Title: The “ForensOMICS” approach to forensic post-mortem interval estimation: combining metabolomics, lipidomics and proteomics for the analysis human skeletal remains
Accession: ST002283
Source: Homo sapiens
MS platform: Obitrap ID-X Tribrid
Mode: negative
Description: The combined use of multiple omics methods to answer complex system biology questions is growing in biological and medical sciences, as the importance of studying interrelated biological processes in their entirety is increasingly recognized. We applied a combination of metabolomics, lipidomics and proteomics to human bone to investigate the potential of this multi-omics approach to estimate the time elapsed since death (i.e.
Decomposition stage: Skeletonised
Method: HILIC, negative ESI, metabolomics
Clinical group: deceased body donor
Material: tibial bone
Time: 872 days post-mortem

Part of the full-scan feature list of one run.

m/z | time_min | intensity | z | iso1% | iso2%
451.206 | 2.13 | 1.5e5 | - | - | -
391.142 | 2.13 | 1.4e5 | - | - | -
659.527 | 2.13 | 1.2e5 | 1 | 52 | -
411.358 | 2.13 | 1.2e5 | - | - | -
731.503 | 2.13 | 1.1e5 | - | - | -
419.217 | 2.13 | 9.6e4 | - | - | -
416.315 | 2.13 | 8.6e4 | - | - | -
461.325 | 2.13 | 7.7e4 | - | - | -
425.203 | 2.13 | 7.3e4 | - | - | -
441.189 | 2.13 | 7.3e4 | - | - | -
436.341 | 2.13 | 7.1e4 | - | - | -
658.531 | 2.13 | 6.8e4 | - | - | -
659.427 | 2.13 | 6.2e4 | - | - | -
650.499 | 2.13 | 5.9e4 | - | - | -
423.321 | 2.14 | 2.8e5 | 1 | 34 | -
638.534 | 2.14 | 2.8e5 | - | - | -
409.255 | 2.14 | 2.8e5 | - | - | -
403.250 | 2.14 | 2.6e5 | - | - | -
693.453 | 2.14 | 2.4e5 | - | - | -
437.337 | 2.14 | 2.1e5 | - | - | -
383.315 | 2.14 | 1.6e5 | - | - | -
741.456 | 2.14 | 1.5e5 | - | - | -
467.300 | 2.14 | 1.2e5 | - | - | -
825.467 | 2.14 | 1.1e5 | - | - | -
1027.714 | 2.14 | 1.0e5 | - | - | -
928.691 | 2.14 | 9.8e4 | - | - | -
681.584 | 2.14 | 9.3e4 | - | - | -
361.250 | 2.14 | 9.1e4 | - | - | -
555.424 | 2.14 | 8.9e4 | - | - | -
999.705 | 2.14 | 8.2e4 | 1 | 76 | -
595.419 | 2.14 | 8.1e4 | - | - | -
698.572 | 2.14 | 7.7e4 | - | - | -
553.429 | 2.14 | 7.1e4 | - | - | -
524.394 | 2.14 | 6.9e4 | - | - | -
386.268 | 2.14 | 6.8e4 | - | - | -
705.574 | 2.14 | 6.6e4 | - | - | -
532.398 | 2.14 | 6.0e4 | - | - | -
435.321 | 2.15 | 2.9e5 | - | - | -
763.434 | 2.15 | 1.2e5 | - | - | -
395.261 | 2.15 | 1.0e5 | - | - | -
595.457 | 2.15 | 9.6e4 | - | - | -
434.286 | 2.15 | 9.6e4 | - | - | -
426.357 | 2.15 | 8.9e4 | - | - | -
497.202 | 2.15 | 7.9e4 | - | - | -
397.294 | 2.16 | 3.0e5 | 1 | 32 | -
585.508 | 2.16 | 2.6e5 | 1 | 41 | -
396.289 | 2.16 | 2.1e5 | - | - | -
670.454 | 2.16 | 1.8e5 | 1 | 54 | -
359.213 | 2.16 | 1.4e5 | - | - | -
554.411 | 2.16 | 1.1e5 | - | - | -
714.564 | 2.16 | 1.1e5 | - | - | -
414.300 | 2.16 | 1.1e5 | - | - | -
480.368 | 2.16 | 8.3e4 | - | - | -
616.420 | 2.16 | 7.7e4 | - | - | -
680.580 | 2.17 | 2.2e5 | - | - | -
643.432 | 2.17 | 1.6e5 | - | - | -
508.399 | 2.17 | 9.8e4 | - | - | -
641.417 | 2.17 | 9.0e4 | - | - | -
453.375 | 2.17 | 8.5e4 | - | - | -
459.343 | 2.17 | 8.2e4 | - | - | -
594.437 | 2.17 | 7.9e4 | - | - | -
411.252 | 2.17 | 6.8e4 | - | - | -
716.579 | 2.17 | 6.7e4 | - | - | -
508.372 | 2.17 | 6.7e4 | - | - | -
667.431 | 2.17 | 6.7e4 | - | - | -
441.295 | 2.17 | 5.0e4 | - | - | -
598.395 | 2.18 | 2.5e5 | - | - | -
703.570 | 2.18 | 2.5e5 | 1 | 52 | -
616.985 | 2.18 | 1.1e5 | - | - | -
402.276 | 2.18 | 9.8e4 | - | - | -
683.421 | 2.18 | 6.6e4 | - | - | -
526.354 | 2.18 | 5.0e4 | - | - | -
661.444 | 2.19 | 1.2e5 | - | - | -
391.284 | 2.19 | 1.1e5 | - | - | -
665.007 | 2.19 | 1.0e5 | - | - | -
689.463 | 2.19 | 7.4e4 | - | - | -
420.049 | 2.19 | 6.9e4 | - | - | -
452.373 | 2.20 | 2.7e5 | - | - | -
645.447 | 2.20 | 2.5e5 | 1 | 42 | -
393.260 | 2.20 | 2.1e5 | - | - | -
400.305 | 2.20 | 2.0e5 | - | - | -
428.336 | 2.20 | 1.8e5 | - | - | -
464.336 | 2.20 | 1.4e5 | - | - | -
886.526 | 2.20 | 1.4e5 | 1 | 63 | -
373.043 | 2.20 | 1.3e5 | - | - | -
680.509 | 2.20 | 1.3e5 | - | - | -
385.294 | 2.20 | 1.2e5 | - | - | -
922.502 | 2.20 | 9.9e4 | - | - | -
662.991 | 2.20 | 8.3e4 | - | - | -
644.436 | 2.20 | 8.1e4 | - | - | -
504.223 | 2.20 | 7.9e4 | - | - | -
519.193 | 2.20 | 7.8e4 | - | - | -
674.471 | 2.20 | 6.0e4 | - | - | -
676.482 | 2.20 | 5.8e4 | - | - | -
427.200 | 2.20 | 5.6e4 | - | - | -
374.044 | 2.20 | 5.6e4 | - | - | -
461.248 | 2.20 | 4.8e4 | - | - | -
674.430 | 2.20 | 4.7e4 | - | - | -
552.425 | 2.21 | 1.6e5 | - | - | -
571.207 | 2.21 | 1.6e5 | - | - | -
694.453 | 2.21 | 1.4e5 | 1 | 57 | -
384.310 | 2.21 | 1.1e5 | - | - | -
541.319 | 2.21 | 1.0e5 | - | - | -
370.258 | 2.21 | 1.0e5 | - | - | -
668.435 | 2.21 | 1.0e5 | - | - | -
659.115 | 2.21 | 9.2e4 | - | - | -
556.347 | 2.21 | 8.8e4 | - | - | -
743.601 | 2.21 | 8.7e4 | - | - | -
572.437 | 2.21 | 7.8e4 | - | - | -
577.369 | 2.21 | 5.0e4 | - | - | -
402.321 | 2.21 | 4.8e4 | - | - | -
439.282 | 2.21 | 4.2e4 | - | - | -
375.289 | 2.22 | 2.4e5 | 1 | 22 | -
419.049 | 2.22 | 2.1e5 | - | - | -
451.353 | 2.22 | 1.9e5 | - | - | -
460.304 | 2.22 | 1.9e5 | 1 | 39 | -
652.480 | 2.22 | 1.7e5 | - | - | -
686.446 | 2.22 | 7.2e4 | 1 | 63 | -
409.271 | 2.22 | 7.2e4 | - | - | -
381.261 | 2.22 | 7.1e4 | - | - | -
416.336 | 2.22 | 6.1e4 | - | - | -
694.488 | 2.22 | 5.4e4 | - | - | -
516.404 | 2.22 | 5.0e4 | - | - | -
542.419 | 2.22 | 4.9e4 | - | - | -
418.331 | 2.22 | 4.6e4 | - | - | -
390.266 | 2.22 | 4.4e4 | - | - | -
419.299 | 2.23 | 2.1e5 | 1 | 26 | -
358.303 | 2.23 | 1.7e5 | - | - | -
445.314 | 2.23 | 9.1e4 | - | - | -
386.281 | 2.23 | 7.7e4 | - | - | -
639.194 | 2.23 | 7.3e4 | - | - | -
564.329 | 2.23 | 6.7e4 | - | - | -
666.982 | 2.23 | 5.8e4 | - | - | -
391.245 | 2.23 | 5.5e4 | - | - | -
395.242 | 2.24 | 9.7e4 | - | - | -
375.165 | 2.24 | 8.6e4 | - | - | -
482.293 | 2.24 | 7.5e4 | - | - | -
393.275 | 2.24 | 7.0e4 | - | - | -
530.367 | 2.24 | 6.3e4 | - | - | -
494.360 | 2.24 | 5.1e4 | - | - | -
617.456 | 2.24 | 4.6e4 | - | - | -
483.367 | 2.25 | 2.2e5 | - | - | -
715.003 | 2.25 | 1.7e5 | - | - | -
539.429 | 2.25 | 1.1e5 | - | - | -
477.295 | 2.25 | 6.5e4 | - | - | -
813.432 | 2.25 | 6.1e4 | - | - | -
548.394 | 2.25 | 5.6e4 | - | - | -
657.547 | 2.25 | 5.3e4 | - | - | -
671.413 | 2.25 | 4.2e4 | - | - | -
469.127 | 2.25 | 4.1e4 | - | - | -
666.498 | 2.25 | 4.0e4 | - | - | -
596.423 | 2.25 | 3.8e4 | - | - | -
444.310 | 2.25 | 2.2e5 | - | - | -
669.456 | 2.25 | 1.9e5 | - | - | -
730.998 | 2.25 | 1.8e5 | - | - | -
430.352 | 2.25 | 1.6e5 | 1 | 29 | -
745.446 | 2.25 | 1.5e5 | 1 | 40 | -
406.331 | 2.25 | 1.5e5 | - | - | -
394.294 | 2.25 | 1.2e5 | - | - | -
425.287 | 2.25 | 7.9e4 | - | - | -
479.296 | 2.25 | 4.5e4 | - | - | -
533.382 | 2.25 | 4.4e4 | - | - | -
514.891 | 2.25 | 4.1e4 | - | - | -
709.394 | 2.25 | 3.8e4 | - | - | -
471.329 | 2.25 | 3.8e4 | - | - | -
402.299 | 2.26 | 2.8e5 | 1 | 43 | -
493.359 | 2.26 | 2.0e5 | - | - | -
571.435 | 2.26 | 1.7e5 | - | - | -
395.277 | 2.26 | 1.0e5 | - | - | -
495.330 | 2.26 | 7.7e4 | - | - | -
466.388 | 2.26 | 7.4e4 | - | - | -
536.197 | 2.26 | 6.6e4 | - | - | -
388.284 | 2.27 | 2.3e5 | 1 | 34 | -
354.300 | 2.27 | 2.1e5 | - | - | -
623.533 | 2.27 | 1.3e5 | 1 | 35 | -
600.425 | 2.27 | 1.1e5 | - | - | -
379.281 | 2.27 | 1.0e5 | - | - | -
920.688 | 2.27 | 9.5e4 | - | - | -
761.592 | 2.27 | 9.2e4 | - | - | -
416.280 | 2.27 | 8.0e4 | - | - | -
551.355 | 2.27 | 7.9e4 | - | - | -
769.453 | 2.27 | 7.3e4 | 1 | 51 | -
809.639 | 2.27 | 7.3e4 | - | - | -
369.083 | 2.27 | 6.5e4 | - | - | -
659.426 | 2.27 | 5.2e4 | - | - | -
636.447 | 2.27 | 4.4e4 | - | - | -
814.436 | 2.27 | 4.0e4 | - | - | -
435.346 | 2.28 | 2.6e5 | 1 | 27 | -
496.303 | 2.28 | 2.6e5 | 1 | 53 | -
441.356 | 2.28 | 1.9e5 | 1 | 41 | -
1038.792 | 2.28 | 7.9e4 | - | - | -
478.351 | 2.28 | 7.8e4 | - | - | -
401.301 | 2.28 | 7.5e4 | - | - | -
439.355 | 2.28 | 4.1e4 | - | - | -
462.357 | 2.29 | 5.1e4 | - | - | -
642.376 | 2.29 | 4.3e4 | - | - | -
400.297 | 2.30 | 1.4e5 | - | - | -
509.334 | 2.30 | 9.9e4 | - | - | -
540.298 | 2.30 | 7.3e4 | - | - | -
564.290 | 2.30 | 6.1e4 | - | - | -
